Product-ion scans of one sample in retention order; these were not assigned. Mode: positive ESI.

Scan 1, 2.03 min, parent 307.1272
- 15-100%: 307.127, 207.074, 305.149, 263.072, 261.159, 151.052, 161.070, 180.062, 180.102, 187.080, 143.090, 166.085, 146.059, 177.075, 144.060, 150.091, 154.089, 163.042, 234.136, 248.088, 144.106, 290.120

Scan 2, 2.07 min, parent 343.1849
- 15-100%: 343.184, 224.091, 183.062, 341.172, 164.067, 186.122, 124.038, 116.071, 141.103, 167.083, 341.199, 225.096, 183.112, 138.055, 162.090, 180.102, 195.059
- 0-15%: 273.108, 296.160, 161.067, 216.120, 297.159

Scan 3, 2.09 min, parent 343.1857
- 15-100%: 343.184, 224.091, 341.169, 183.062, 180.099, 341.200, 106.028, 127.085, 223.105, 156.103, 183.111, 138.090, 186.119, 130.083, 181.096, 120.080, 169.094, 141.106, 150.087, 242.111, 241.155, 178.082

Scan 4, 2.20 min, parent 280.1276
- 15-100%: 165.065, 149.070, 280.131, 119.059, 150.055, 221.127, 178.047, 105.066, 136.075, 263.138, 235.142, 152.072, 147.055, 182.082, 107.050, 181.102, 163.084, 165.108, 134.062, 177.102, 179.079, 181.131

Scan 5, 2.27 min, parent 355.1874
- 15-100%: 136.075, 116.070, 353.164, 196.096, 139.092, 165.053, 180.097, 353.201, 192.106, 239.108, 152.077, 101.061, 146.060, 211.117, 254.119, 151.085, 223.107, 237.122, 148.074, 327.197, 138.089, 213.122

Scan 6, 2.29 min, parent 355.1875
- 15-100%: 355.192, 353.169, 210.119, 129.066, 196.096, 337.171, 212.127, 136.038, 237.127, 116.072, 209.127, 235.110, 148.071, 203.114, 136.073, 211.137, 353.209, 198.109, 340.120, 206.083, 197.124, 253.113

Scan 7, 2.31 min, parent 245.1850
- 15-100%: 197.069, 170.059, 215.082, 198.072, 187.091, 115.058
- 0-15%: 243.072, 161.087, 141.059, 132.100, 105.071, 107.047, 158.093, 152.044, 200.072, 214.089, 134.059, 179.064, 182.152, 171.073, 169.080, 158.112

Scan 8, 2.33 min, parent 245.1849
- 15-100%: 197.070, 198.073, 215.081, 132.101, 216.083, 160.077, 91.057, 105.068, 170.062, 142.063, 187.098, 184.061, 121.030, 155.065, 195.000, 202.088, 107.072, 159.089, 109.080, 201.114, 214.086, 156.077

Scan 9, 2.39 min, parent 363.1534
- 15-100%: 363.154, 263.102, 147.046, 163.041, 283.060, 133.065, 265.046, 136.078, 162.057, 167.077, 154.085, 182.080, 347.155, 138.093, 101.062, 219.109, 162.097, 235.147, 361.171, 176.108, 320.195, 247.103

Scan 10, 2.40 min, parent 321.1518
- 15-100%: 203.092, 321.151, 221.100, 303.146, 189.052
- 0-15%: 136.075, 145.063, 304.155, 175.085, 204.096, 160.114, 163.086, 174.090, 189.102, 179.118, 164.070, 275.136, 319.157, 207.104, 215.067, 220.127, 222.103

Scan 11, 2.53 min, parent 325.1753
- 15-100%: 325.179, 207.113, 307.164, 164.073, 161.109, 323.158, 210.107, 208.111, 116.069
- 0-15%: 152.069, 180.101, 179.090, 120.083, 294.109, 323.196, 112.078, 124.074, 196.098, 185.162, 189.099, 165.085, 306.184

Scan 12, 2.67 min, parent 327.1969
- 15-100%: 210.110, 207.112, 325.177, 189.101, 192.100, 116.072, 107.050, 170.117, 185.162, 148.074, 136.075, 182.115, 165.100, 197.127, 164.106, 309.179, 227.083, 100.077, 208.115, 180.099, 193.101, 146.095

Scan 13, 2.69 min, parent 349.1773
- 15-100%: 349.178, 231.108, 249.122, 291.139
- 0-15%: 191.081, 233.126, 182.080, 136.074, 146.062, 331.126, 251.138, 232.122, 347.161, 188.069, 272.140, 131.058, 230.115, 332.160, 246.107, 236.093, 290.153, 149.068

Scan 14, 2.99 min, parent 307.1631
- 15-100%: 260.137, 209.129, 147.093, 307.161, 261.140, 233.130, 206.116, 163.125
- 0-15%: 180.101, 191.117, 210.130, 187.120, 133.074, 146.098, 108.068, 215.083, 96.046, 173.104, 234.136, 147.062, 188.105, 135.057

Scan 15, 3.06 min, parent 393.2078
- 15-100%: 393.209
- 0-15%: 199.110, 184.100, 136.075, 201.120, 275.134, 185.164, 120.079, 219.147, 232.117, 264.112, 347.121, 293.129, 295.163, 166.086, 130.063, 231.110, 183.112, 239.080, 292.137, 161.104, 291.134

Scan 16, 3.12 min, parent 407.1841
- 15-100%: 407.188, 361.221, 405.172, 405.203, 390.197, 261.170, 201.120, 262.126, 120.079, 129.104
- 0-15%: 363.146, 289.158, 349.182, 195.063, 181.105, 152.072, 263.095, 133.079, 136.076, 166.087, 346.185, 286.089

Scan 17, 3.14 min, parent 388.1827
- 15-100%: 388.184, 370.176, 159.034, 177.041, 141.022, 180.077, 386.210, 386.161, 136.077, 207.113, 156.081, 386.203, 342.183, 164.072, 195.113, 386.182, 228.079, 183.074, 159.091, 232.109, 279.110, 120.082

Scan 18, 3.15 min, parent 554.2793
- 15-100%: 342.128, 554.275, 343.127, 324.119, 182.082, 198.086, 358.198, 196.106, 350.136, 110.072, 341.140, 130.084, 207.110, 136.076, 552.258, 274.121, 146.074, 286.134, 133.067, 391.196, 534.257, 238.111

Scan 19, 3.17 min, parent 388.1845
- 15-100%: 388.184, 370.173, 352.164, 133.066, 232.109, 136.075, 180.077, 220.110
- 0-15%: 144.083, 250.118, 386.164, 141.024, 226.103, 372.173, 260.105, 313.069, 371.171, 129.101, 156.079, 130.120, 248.117, 273.118

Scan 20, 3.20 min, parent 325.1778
- 15-100%: 325.176, 180.101, 225.123, 323.197, 146.091, 221.129, 101.058, 207.113
- 0-15%: 126.055, 159.033, 175.121, 156.077, 181.099, 163.083, 161.105, 124.078, 164.070, 178.084, 226.127, 323.153, 193.134, 175.094

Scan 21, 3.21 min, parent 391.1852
- 15-100%: 391.185, 273.123
- 0-15%: 291.133, 274.126, 245.129, 173.071, 292.137, 389.200, 255.114, 277.118, 136.076, 120.081, 275.127, 101.061, 133.067, 145.078, 261.121, 150.091, 166.085, 201.126, 227.117, 244.110

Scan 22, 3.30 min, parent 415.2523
- 15-100%: 290.138, 216.100, 186.112, 126.091, 156.077, 112.077, 297.181, 240.128, 136.078, 413.171, 158.117, 210.113, 214.090, 230.117, 183.108, 165.057, 228.106, 255.108, 130.061, 226.111, 255.149, 398.171

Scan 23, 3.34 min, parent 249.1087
- 15-100%: 135.115, 106.064, 176.138, 120.083, 247.140, 175.122, 144.056, 249.108, 139.086, 160.078, 134.061, 161.064, 165.026, 170.107, 202.083, 120.045, 107.086, 150.126, 155.067, 162.062, 246.093, 210.111

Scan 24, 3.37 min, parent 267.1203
- 15-100%: 267.118, 144.077, 164.071, 179.066, 164.108, 133.071, 110.071, 178.089, 132.082, 265.190, 254.124, 137.107, 157.067, 135.089, 137.070, 152.075, 109.097, 163.040, 119.054, 180.102, 161.064, 223.073

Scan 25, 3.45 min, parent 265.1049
- 15-100%: 265.102, 239.058, 263.177, 221.049, 105.071, 166.123, 220.133, 119.084, 149.027, 180.107, 151.084, 159.091, 221.080, 100.078, 221.126, 166.087, 180.010, 91.055, 111.054, 133.079, 157.080, 157.018

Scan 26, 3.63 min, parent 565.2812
- 15-100%: 565.284
- 0-15%: 182.079, 181.096, 164.070, 120.083, 196.096, 207.116, 126.094, 213.125, 166.086, 180.097, 549.229, 531.277, 338.205, 159.087, 321.180, 347.158, 563.252, 333.179, 175.115, 325.170, 337.176

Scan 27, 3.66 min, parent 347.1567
- 15-100%: 347.157, 204.063, 267.065, 147.091, 285.073, 137.022, 249.123, 330.182, 345.142, 187.145, 247.144, 222.077, 270.052
- 0-15%: 248.138, 345.184, 136.074, 164.072, 329.144, 148.077, 239.068, 223.080, 167.082

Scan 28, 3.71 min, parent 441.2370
- 15-100%: 316.153, 243.126, 317.158
- 0-15%: 244.128, 441.233, 239.106, 306.182, 156.077, 198.057, 439.240, 298.144, 439.185, 179.117, 323.160, 122.061, 180.100, 126.092, 194.119, 439.173, 246.161, 150.091, 378.242

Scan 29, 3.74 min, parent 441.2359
- 15-100%: 316.152, 317.157
- 0-15%: 439.191, 243.124, 438.239, 120.079, 194.116, 130.087, 195.110, 439.251, 426.160, 182.084, 200.102, 263.151, 293.144, 277.099, 227.115, 178.086, 318.155, 112.074, 220.103, 441.239

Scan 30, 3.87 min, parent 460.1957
- 15-100%: 460.195, 306.132, 137.059, 180.102, 324.142, 120.080, 353.101, 206.081, 307.130, 280.150
- 0-15%: 311.092, 292.121, 152.072, 415.290, 457.242, 312.152, 192.064, 224.090, 285.119, 458.218, 201.121, 227.120

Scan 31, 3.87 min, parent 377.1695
- 15-100%: 120.080, 213.100, 377.174, 332.194, 346.149, 180.102, 375.183, 286.187, 334.207, 170.077, 279.169, 345.145, 285.121, 187.142, 267.134, 272.110, 137.064, 329.117, 135.042, 152.067, 267.108, 211.078

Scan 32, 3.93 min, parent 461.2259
- 15-100%: 285.109, 137.060, 446.326, 307.129, 461.223, 327.122, 345.131, 444.198, 286.118, 289.116, 253.084, 180.101, 219.063, 249.088, 183.113, 445.209, 306.132, 202.093, 459.188, 307.165, 133.066, 206.077

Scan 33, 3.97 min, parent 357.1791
- 15-100%: 194.080, 357.177, 152.070, 257.126, 166.086, 212.092, 150.036, 193.106, 199.178, 195.087, 211.119, 213.101, 180.102, 277.098, 146.061, 120.080, 210.129, 338.100
- 0-15%: 167.072, 355.166, 214.056, 172.074

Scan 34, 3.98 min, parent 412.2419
- 15-100%: 412.242, 120.081, 116.072, 410.223, 190.082, 410.158, 366.193, 367.163
- 0-15%: 107.052, 180.105, 298.106, 235.116, 208.098, 253.124, 157.133, 252.165, 166.084, 230.113, 224.099, 101.059, 144.080, 137.062

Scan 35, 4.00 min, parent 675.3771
- 15-100%: 133.086, 673.327, 155.070, 217.107, 673.265, 433.187, 136.074, 319.162, 494.169, 212.088, 177.111, 300.156, 245.097, 331.169, 353.193, 631.242, 129.103, 294.136, 182.078, 368.128, 139.046, 323.164

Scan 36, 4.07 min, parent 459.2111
- 15-100%: 371.112, 311.090, 372.115, 442.186, 459.211, 180.100, 328.095
- 0-15%: 312.096, 163.039, 353.100, 443.187, 137.061, 457.217, 356.086, 207.064, 285.122, 303.133, 136.075, 166.056, 243.111, 329.093, 223.055

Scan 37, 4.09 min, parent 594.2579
- 15-100%: 182.081, 594.260, 164.071, 338.102, 132.078, 256.092, 321.143, 469.173, 180.101, 183.082, 435.189, 303.171, 256.126, 258.105, 592.263
- 0-15%: 347.154, 322.139, 291.178, 362.181, 126.093, 272.122, 226.077

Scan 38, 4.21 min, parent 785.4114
- 15-100%: 785.414
- 0-15%: 783.306, 196.096, 433.197, 177.114, 343.112, 309.179, 212.090, 412.215, 360.182, 182.082, 164.069, 400.180, 460.215, 181.105, 765.435, 321.171, 444.163, 480.761, 126.056, 134.086, 432.189

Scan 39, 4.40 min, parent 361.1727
- 15-100%: 361.171, 204.063, 170.060, 273.123, 180.101, 205.068, 255.113, 136.072, 228.094, 313.114, 359.157
- 0-15%: 178.055, 204.133, 107.053, 256.104, 163.042, 206.120, 286.134, 216.138, 324.161, 166.082, 301.121

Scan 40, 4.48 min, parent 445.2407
- 15-100%: 180.102, 141.066
- 0-15%: 181.104, 297.143, 317.146, 133.065, 150.053, 251.138, 177.055, 177.112, 319.161, 299.141, 212.076, 168.103, 133.083, 270.115, 142.070, 126.092, 296.118, 398.212, 318.154, 287.136

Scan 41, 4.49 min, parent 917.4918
- 15-100%: 917.487, 305.185, 180.100
- 0-15%: 306.182, 182.080, 388.191, 166.082, 915.434, 395.161, 475.257, 486.285, 281.109, 578.223, 224.088, 335.149, 709.272, 914.450, 464.203, 915.323, 473.183, 181.099, 575.248

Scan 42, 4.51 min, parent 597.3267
- 15-100%: 597.325, 180.100, 472.241, 345.178, 470.263, 275.175, 305.183, 166.085, 595.317, 258.106, 473.243, 344.174, 471.272, 164.070, 182.081, 595.330
- 0-15%: 563.301, 445.193, 346.183, 306.190, 215.141, 343.164

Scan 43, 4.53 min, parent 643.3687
- 15-100%: 305.186, 180.102, 166.086, 306.188
- 0-15%: 245.164, 181.104, 138.091, 168.101, 246.167

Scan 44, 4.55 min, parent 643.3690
- 15-100%: 305.185, 180.102, 166.086, 306.189, 245.164
- 0-15%: 168.102, 181.104, 138.092, 246.167, 167.090, 287.174

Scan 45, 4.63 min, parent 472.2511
- 15-100%: 347.170, 472.248, 345.180, 348.173, 180.100
- 0-15%: 168.077, 346.181, 171.076, 301.166, 368.190, 175.122, 136.082, 133.064, 193.135, 470.254, 126.093, 329.156, 145.101, 303.172, 350.173, 229.146, 182.091

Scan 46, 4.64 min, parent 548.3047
- 15-100%: 305.184, 180.102, 256.128, 196.107, 166.086, 548.307, 306.188
- 0-15%: 181.105, 245.164, 138.092, 238.118, 168.100, 257.131, 244.132, 126.094, 108.081, 307.125, 287.176, 178.098, 425.179, 275.135, 359.123

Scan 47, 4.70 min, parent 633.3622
- 15-100%: 343.164, 344.168, 180.101
- 0-15%: 305.183, 133.086, 511.227, 466.229, 467.243, 510.220, 177.111, 289.153, 631.321, 137.062, 630.328, 306.187, 494.226, 391.178, 307.169, 210.112, 479.180, 297.139, 173.083

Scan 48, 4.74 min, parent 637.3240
- 15-100%: 344.174, 343.166, 637.324, 345.176, 469.256, 512.238
- 0-15%: 470.259, 513.241, 346.178, 468.247, 271.143

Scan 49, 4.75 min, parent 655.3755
- 15-100%: 180.103, 305.184, 595.190, 133.087, 329.066, 637.319, 596.192, 510.219, 177.112, 289.155, 652.338, 652.855, 331.172, 344.170, 485.245, 267.133, 653.327, 168.102, 343.158, 306.190, 317.149, 468.248

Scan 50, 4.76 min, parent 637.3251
- 15-100%: 344.174, 343.166, 637.324, 345.176, 469.257, 512.238
- 0-15%: 470.260, 513.241, 346.179, 468.248, 271.144

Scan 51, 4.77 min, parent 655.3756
- 15-100%: 133.086, 305.185, 180.101, 182.080, 653.324, 166.090, 208.098, 595.184, 344.165, 345.178, 329.066, 137.057, 652.340, 343.166, 510.218, 483.229, 126.091, 485.244, 348.168, 241.101, 177.115, 413.118

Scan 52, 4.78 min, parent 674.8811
- 15-100%: 133.087, 180.102, 177.110, 305.185, 437.231, 305.157, 514.250, 349.187, 166.086, 534.261, 672.235, 243.121, 673.306, 210.118, 267.120, 225.111, 347.160, 412.226, 515.256, 272.091, 287.145, 393.207

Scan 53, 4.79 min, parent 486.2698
- 15-100%: 361.187, 486.269, 362.189
- 0-15%: 343.175, 196.107, 345.144, 182.091, 363.190, 484.295, 180.102, 344.176

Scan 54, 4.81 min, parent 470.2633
- 15-100%: 345.180, 470.263, 346.182
- 0-15%: 344.172, 166.086, 180.102, 285.159, 152.072, 126.091, 178.086, 303.169, 347.183, 272.149, 327.170, 110.071, 156.075, 343.164, 286.160

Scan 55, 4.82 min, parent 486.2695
- 15-100%: 361.186, 486.270, 362.188, 359.196
- 0-15%: 345.143, 180.101, 343.174, 484.288, 360.196, 196.107, 166.087, 363.191, 182.091, 438.298, 364.181, 346.142, 126.091, 168.067, 287.147, 184.110, 178.094, 301.162

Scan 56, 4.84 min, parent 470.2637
- 15-100%: 345.180, 470.264, 346.182, 344.171, 166.087
- 0-15%: 180.102, 285.160, 126.091, 182.093, 152.071, 303.168, 178.087, 272.150, 468.305, 156.078, 347.179, 124.076, 110.072, 167.090, 343.164, 271.143, 213.137

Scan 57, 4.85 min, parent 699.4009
- 15-100%: 180.101, 696.370, 133.088, 177.111, 696.873, 287.148, 697.362, 393.205, 437.232, 137.056, 110.071, 166.086, 294.113, 113.064, 395.155, 188.070, 155.072, 395.186, 396.089, 195.119, 350.184, 359.157

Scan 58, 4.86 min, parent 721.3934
- 15-100%: 721.389, 718.380, 180.103, 133.088, 718.883
- 0-15%: 719.384, 116.070, 593.336, 481.261, 305.186, 437.232, 393.203, 349.181, 468.244, 719.886, 569.300, 261.128, 697.357, 525.292, 719.306, 294.106, 303.170

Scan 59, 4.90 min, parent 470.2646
- 15-100%: 345.181, 470.265, 346.183
- 0-15%: 166.086, 344.172, 180.101, 285.159, 126.092, 347.184, 272.151, 303.169

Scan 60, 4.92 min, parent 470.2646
- 15-100%: 345.180, 470.264, 346.183
- 0-15%: 166.086, 344.172, 180.102, 285.158, 126.092, 347.183, 194.081, 272.150, 303.169, 178.086, 286.164

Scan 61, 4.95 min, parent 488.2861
- 15-100%: 196.108, 178.098, 488.286
- 0-15%: 197.110, 184.108, 180.102, 345.143, 110.072, 474.356, 179.100, 168.102, 361.188

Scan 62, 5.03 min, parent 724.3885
- 15-100%: 724.389, 599.306, 474.223, 600.307
- 0-15%: 475.227, 601.311, 473.210, 722.375, 180.101, 307.127, 470.265, 303.170, 476.226, 309.143, 345.180, 327.167, 166.085

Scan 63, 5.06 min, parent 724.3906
- 15-100%: 724.390, 599.307, 474.224, 600.308
- 0-15%: 475.225, 601.309, 180.103, 307.129, 303.169, 470.264, 309.143, 345.180, 473.213, 476.226, 722.376, 166.085, 581.294, 293.183

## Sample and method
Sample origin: Homo sapiens
MS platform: maXis
Method: aqueous extract, maXis
Material: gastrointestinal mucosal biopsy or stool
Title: Human dataset
Tags: Human, Gastrointestinal tract
